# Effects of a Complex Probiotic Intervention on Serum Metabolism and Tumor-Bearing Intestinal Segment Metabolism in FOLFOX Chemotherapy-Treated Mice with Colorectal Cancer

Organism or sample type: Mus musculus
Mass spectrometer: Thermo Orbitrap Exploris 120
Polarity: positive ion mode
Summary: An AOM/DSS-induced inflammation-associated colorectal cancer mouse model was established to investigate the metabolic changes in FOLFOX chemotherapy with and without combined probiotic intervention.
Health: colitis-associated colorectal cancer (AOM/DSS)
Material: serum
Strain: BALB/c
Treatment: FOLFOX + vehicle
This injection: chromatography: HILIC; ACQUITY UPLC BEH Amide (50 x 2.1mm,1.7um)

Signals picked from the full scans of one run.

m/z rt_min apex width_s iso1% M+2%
1037.654 1.97 3.1e6 3 54 -
113.077 1.97 2.1e6 3 - -
444.367 1.97 2.1e6 4 - -
115.520 1.97 1.8e6 3 - -
130.086 1.97 1.2e6 4 - -
124.336 1.97 8.3e5 3 - -
127.031 1.98 1.8e6 3 - -
1011.638 1.98 1.4e6 3 - -
601.516 1.99 2.2e6 3 - -
762.979 1.99 2.0e6 3 - -
124.210 1.99 1.8e6 3 - -
170.245 1.99 1.1e6 3 - -
1029.628 2.00 2.7e6 3 38 -
1001.651 2.00 2.2e6 3 - -
578.330 2.00 9.1e5 4 - -
554.391 2.01 2.4e6 5 - -
594.307 2.01 2.0e6 4 - -
1004.716 2.01 1.6e6 3 - -
719.568 2.01 9.2e5 3 - -
963.638 2.02 2.5e6 3 - -
492.308 2.02 2.0e6 3 - -
600.329 2.02 1.4e6 3 - -
516.305 2.02 1.3e6 2 - -
995.607 2.02 1.2e6 2 - -
370.259 2.02 1.0e6 3 - -
504.342 2.03 2.7e6 3 22 -
931.578 2.03 2.6e6 2 - -
506.361 2.03 2.6e6 3 - -
516.249 2.03 1.7e6 2 - -
705.585 2.03 1.2e6 5 30 -
582.321 2.03 1.1e6 3 - -
574.316 2.03 1.0e6 3 - -
731.606 2.03 9.6e5 3 51 -
811.669 2.03 4.7e5 3 - -
226.159 2.03 3.4e5 76 - -
807.635 2.03 3.3e5 3 - -
590.321 2.03 3.2e5 3 - -
885.547 2.03 2.7e5 4 - -
902.576 2.03 2.2e5 4 - -
702.564 2.03 2.2e5 3 - -
